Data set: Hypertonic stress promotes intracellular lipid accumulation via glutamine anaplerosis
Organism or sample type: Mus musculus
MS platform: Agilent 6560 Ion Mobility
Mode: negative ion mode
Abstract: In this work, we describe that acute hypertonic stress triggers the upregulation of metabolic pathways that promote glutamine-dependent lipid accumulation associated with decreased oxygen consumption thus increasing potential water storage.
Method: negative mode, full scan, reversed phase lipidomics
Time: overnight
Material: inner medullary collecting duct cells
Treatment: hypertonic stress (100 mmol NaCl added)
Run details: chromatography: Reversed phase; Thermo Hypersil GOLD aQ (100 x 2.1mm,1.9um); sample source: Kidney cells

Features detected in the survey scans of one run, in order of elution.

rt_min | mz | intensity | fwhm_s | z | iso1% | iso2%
28.51 | 387.017 | 1.0e4 | 26 | - | - | -
28.54 | 289.006 | 1.1e4 | 126 | - | - | -
28.56 | 286.997 | 1.1e4 | 70 | - | - | -
28.56 | 262.996 | 9.8e3 | 27 | - | - | -
28.56 | 326.997 | 9.7e3 | 54 | - | - | -
28.56 | 266.987 | 9.2e3 | 51 | - | - | -
28.56 | 337.004 | 8.2e3 | 24 | - | - | -
28.58 | 276.993 | 8.4e3 | 6 | - | - | -
28.58 | 255.004 | 7.5e3 | 23 | - | - | -
28.59 | 355.013 | 1.3e4 | 120 | - | - | -
28.59 | 254.987 | 9.6e3 | 44 | - | - | -
28.61 | 321.008 | 1.0e4 | 105 | - | - | -
28.61 | 272.996 | 7.5e3 | 27 | - | - | -
28.63 | 331.006 | 8.4e3 | 34 | - | - | -
28.66 | 358.999 | 1.3e4 | 50 | - | - | -
28.69 | 241.004 | 7.5e3 | 25 | - | - | -
28.81 | 330.999 | 9.3e3 | 7 | - | - | -
28.86 | 298.999 | 8.9e3 | 56 | - | - | -
28.88 | 409.006 | 8.2e3 | 37 | - | - | -
28.89 | 280.993 | 1.1e4 | 12 | - | - | -
28.89 | 451.005 | 9.8e3 | 28 | - | - | -
28.91 | 272.996 | 7.4e3 | 46 | - | - | -
28.93 | 483.019 | 8.5e3 | 9 | - | - | -
28.93 | 303.001 | 7.6e3 | 13 | - | - | -
28.94 | 262.998 | 8.1e3 | 14 | - | - | -
28.94 | 445.018 | 7.6e3 | 45 | - | - | -
28.96 | 451.016 | 8.8e3 | 11 | - | - | -
28.96 | 337.003 | 8.5e3 | 22 | - | - | -
28.99 | 403.008 | 9.9e3 | 14 | - | - | -
28.99 | 377.004 | 8.9e3 | 31 | - | - | -
29.01 | 229.144 | 1.7e4 | 9 | 1 | 15 | -
29.04 | 283.001 | 8.2e3 | 56 | - | - | -
29.06 | 327.003 | 8.5e3 | 24 | - | - | -
29.07 | 501.024 | 1.1e4 | 31 | - | - | -
29.11 | 292.992 | 8.6e3 | 43 | - | - | -
29.11 | 302.997 | 8.3e3 | 30 | - | - | -
29.12 | 304.998 | 9.3e3 | 43 | - | - | -
29.14 | 279.001 | 7.5e3 | 20 | - | - | -
29.16 | 399.011 | 1.0e4 | 63 | - | - | -
29.19 | 451.005 | 1.0e4 | 6 | - | - | -
29.21 | 381.005 | 1.0e4 | 25 | - | - | -
29.24 | 280.995 | 8.5e3 | 30 | - | - | -
29.26 | 343.003 | 7.8e3 | 68 | - | - | -
29.27 | 294.999 | 7.8e3 | 38 | - | - | -
29.29 | 312.998 | 8.0e3 | 7 | - | - | -
29.29 | 262.994 | 7.9e3 | 19 | - | - | -
29.29 | 254.987 | 7.7e3 | 7 | - | - | -
29.34 | 324.997 | 1.1e4 | 73 | - | - | -
29.34 | 431.013 | 1.1e4 | 82 | - | - | -
29.34 | 315.002 | 8.4e3 | 65 | - | - | -
29.34 | 252.992 | 7.7e3 | 41 | - | - | -
29.36 | 345.004 | 9.3e3 | 84 | - | - | -
29.36 | 236.997 | 8.2e3 | 13 | - | - | -
29.37 | 501.020 | 1.0e4 | 48 | - | - | -
29.39 | 397.012 | 1.0e4 | 76 | - | - | -
29.39 | 331.001 | 9.6e3 | 64 | - | - | -
29.41 | 533.023 | 9.7e3 | 45 | - | - | -
29.41 | 282.999 | 7.6e3 | 48 | - | - | -
29.42 | 501.015 | 1.0e4 | 13 | - | - | -
29.42 | 242.989 | 9.6e3 | 41 | - | - | -
29.42 | 284.999 | 9.2e3 | 117 | - | - | -
29.44 | 419.011 | 1.0e4 | 74 | - | - | -
29.44 | 495.019 | 9.3e3 | 46 | - | - | -
29.44 | 329.004 | 8.2e3 | 94 | - | - | -
29.46 | 286.993 | 1.0e4 | 6 | - | - | -
29.49 | 316.999 | 9.0e3 | 41 | - | - | -
29.51 | 304.996 | 8.4e3 | 18 | - | - | -
29.54 | 243.160 | 2.1e4 | 11 | 1 | 18 | -
29.59 | 324.998 | 8.6e3 | 21 | - | - | -
29.61 | 461.017 | 8.5e3 | 66 | - | - | -
29.62 | 280.993 | 7.6e3 | 8 | - | - | -
29.64 | 639.034 | 7.6e3 | 46 | - | - | -
29.82 | 511.234 | 8.0e3 | 10 | 1 | 29 | -
29.89 | 284.997 | 7.9e3 | 5 | - | - | -
